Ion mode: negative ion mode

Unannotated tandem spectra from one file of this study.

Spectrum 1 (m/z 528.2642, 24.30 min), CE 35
448.246 100
449.267 21

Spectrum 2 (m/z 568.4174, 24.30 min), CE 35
296.921 3
364.914 3
367.195 12
368.198 2
387.277 2
432.908 9
500.901 6
508.389 100
509.393 22

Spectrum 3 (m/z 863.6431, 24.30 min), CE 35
241.032 3
281.273 18
282.276 2
283.288 51
284.292 8
297.063 9
417.277 9
419.293 60
420.297 11
437.307 4
579.344 20
580.349 5
581.360 100
582.364 24
599.372 17
600.377 2

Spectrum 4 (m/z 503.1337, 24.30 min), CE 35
366.874 2
367.158 21
368.161 3
375.165 3
409.146 17
410.150 3
435.145 100
436.148 17
459.070 4

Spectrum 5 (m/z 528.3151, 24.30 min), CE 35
448.268 100
449.244 18
449.249 6

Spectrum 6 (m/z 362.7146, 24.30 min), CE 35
235.133 25
251.128 6
255.233 100
265.108 5
267.124 3
281.139 6
294.182 6
295.121 4
295.138 4
304.159 2
304.973 3
316.869 6
318.980 2
319.192 9
319.228 14
344.864 41
345.171 7
345.865 6
362.714 18

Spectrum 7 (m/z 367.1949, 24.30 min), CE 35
131.050 6
185.003 8
200.975 27
205.181 6
230.923 6
231.955 10
287.157 7
298.847 4
298.917 19
299.157 11
299.289 100
299.949 33
300.293 14
307.189 2
309.205 17
321.273 12
323.328 5
323.949 12
349.309 5

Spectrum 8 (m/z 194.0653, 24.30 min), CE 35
150.038 100
151.025 3

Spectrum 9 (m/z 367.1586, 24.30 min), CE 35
131.035 6
184.984 12
200.954 38
231.931 4
298.887 8
299.126 2
299.259 100
299.919 14
300.262 12
309.173 5
321.241 17
323.295 6
323.916 6
349.274 8

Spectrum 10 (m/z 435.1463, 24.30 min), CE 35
367.102 100
368.062 5

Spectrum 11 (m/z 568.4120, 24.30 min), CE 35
296.916 2
367.190 30
368.193 6
387.272 3
432.902 7
500.895 5
508.384 100
509.388 23

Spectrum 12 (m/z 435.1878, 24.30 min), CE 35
367.088 100
368.045 9
368.095 9

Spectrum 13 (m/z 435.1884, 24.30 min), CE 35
367.128 100
368.084 9
368.112 8

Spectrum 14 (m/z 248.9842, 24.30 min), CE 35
79.964 4
112.996 84
152.992 84
154.988 100
177.010 4
180.990 12
184.019 54
185.016 4
204.071 3
205.142 2
205.179 10

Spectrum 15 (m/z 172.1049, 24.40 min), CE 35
156.017 100
156.966 72
157.936 4

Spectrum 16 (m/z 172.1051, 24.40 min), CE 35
156.023 100
156.994 65

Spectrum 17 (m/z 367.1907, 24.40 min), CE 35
119.001 7
126.914 5
167.046 7
169.003 100
196.939 4
202.969 11
219.004 69
232.934 5
241.090 3
251.151 4
252.155 3
256.185 3
285.136 3
289.170 7
300.839 6
300.928 10
300.947 3
301.171 3
302.171 3
306.243 3
307.328 6
309.128 44
310.132 5
311.125 7
311.196 62
312.199 11
323.229 4
324.255 5
325.173 3
325.244 6
331.113 9
350.236 8
351.157 4
351.322 5

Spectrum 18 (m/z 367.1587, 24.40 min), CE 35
131.035 18
149.096 5
184.984 23
200.954 100
205.159 18
230.900 8
231.931 12
298.887 28
299.201 74
299.259 90
299.919 32
300.204 12
300.262 9
309.174 10
323.916 12

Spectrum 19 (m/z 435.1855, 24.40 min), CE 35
367.190 100
367.194 15
368.193 18
368.198 3

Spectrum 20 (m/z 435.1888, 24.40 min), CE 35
367.093 100
368.080 22

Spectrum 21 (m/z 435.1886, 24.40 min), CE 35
367.088 100
368.105 23

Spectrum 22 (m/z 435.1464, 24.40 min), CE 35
367.121 100
368.077 18

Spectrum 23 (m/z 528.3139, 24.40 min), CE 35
448.255 100
449.189 29

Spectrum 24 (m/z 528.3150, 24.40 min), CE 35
448.287 100
449.235 25

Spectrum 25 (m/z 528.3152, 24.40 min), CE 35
448.265 100
449.236 21

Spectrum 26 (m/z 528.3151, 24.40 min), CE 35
448.255 100
449.174 26

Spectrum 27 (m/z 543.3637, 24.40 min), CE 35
201.091 3
213.201 5
219.103 6
347.163 12
407.221 3
415.304 100
416.308 16
425.151 6
427.149 5
429.321 21
430.324 3
543.367 3

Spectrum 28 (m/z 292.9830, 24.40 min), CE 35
92.995 4
96.960 100
130.992 7
135.044 3
142.992 7
191.072 4
197.081 5
198.023 34
205.159 5
213.055 14
213.092 16
224.882 3
224.983 5
226.017 18
231.970 5
234.858 5
242.986 56
243.989 2
249.113 3
249.149 10
249.185 5
274.880 3

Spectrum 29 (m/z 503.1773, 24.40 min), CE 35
366.906 3
367.189 20
368.193 4
375.198 3
409.181 26
410.185 5
435.183 100
436.186 19
459.109 4

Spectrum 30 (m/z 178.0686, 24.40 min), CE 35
134.000 100

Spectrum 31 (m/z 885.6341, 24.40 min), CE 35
283.294 40
284.298 5
297.069 8
303.265 18
419.299 54
420.302 8
437.311 4
439.270 7
581.366 100
582.370 17
599.378 21
600.381 4
601.336 17
602.339 3

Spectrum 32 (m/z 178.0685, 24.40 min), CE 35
133.959 100
135.076 2

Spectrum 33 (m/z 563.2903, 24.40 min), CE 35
211.028 5
219.175 3
299.080 9
343.106 6
426.808 1
426.847 2
426.923 7
427.132 14
427.856 1
428.135 1
437.160 3
472.723 1
477.179 26
478.184 7
478.847 1
494.737 13
494.795 4
494.833 11
494.912 1
495.027 3
495.296 2
495.738 5
495.780 8
495.838 7
516.886 11
517.171 4
517.890 4
563.289 100

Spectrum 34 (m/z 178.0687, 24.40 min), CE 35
134.096 100
134.101 44

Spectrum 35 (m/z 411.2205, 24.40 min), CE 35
192.048 2
252.916 7
265.167 9
274.908 2
330.235 4
331.220 4
332.160 32
342.901 24
343.157 5
343.903 2
347.161 16
348.164 3
349.376 2
365.409 5
367.068 100
367.188 9
368.069 15
368.192 7
368.219 6
369.187 7
382.239 7
386.246 15
392.270 16
393.226 9
393.267 9
393.335 3

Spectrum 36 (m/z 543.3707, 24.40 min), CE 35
201.098 3
213.209 5
219.110 7
347.169 13
407.228 3
415.311 100
416.315 18
429.328 23
430.332 5
474.808 2
543.371 3

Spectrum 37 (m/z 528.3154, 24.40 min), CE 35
448.256 100
449.244 25

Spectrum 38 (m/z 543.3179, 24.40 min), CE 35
201.076 3
213.185 5
219.087 7
347.134 14
407.186 7
415.269 100
416.272 15
429.285 23
430.288 4

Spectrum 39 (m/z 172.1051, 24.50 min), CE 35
156.013 100
156.981 67

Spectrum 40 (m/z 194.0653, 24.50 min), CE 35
149.988 100
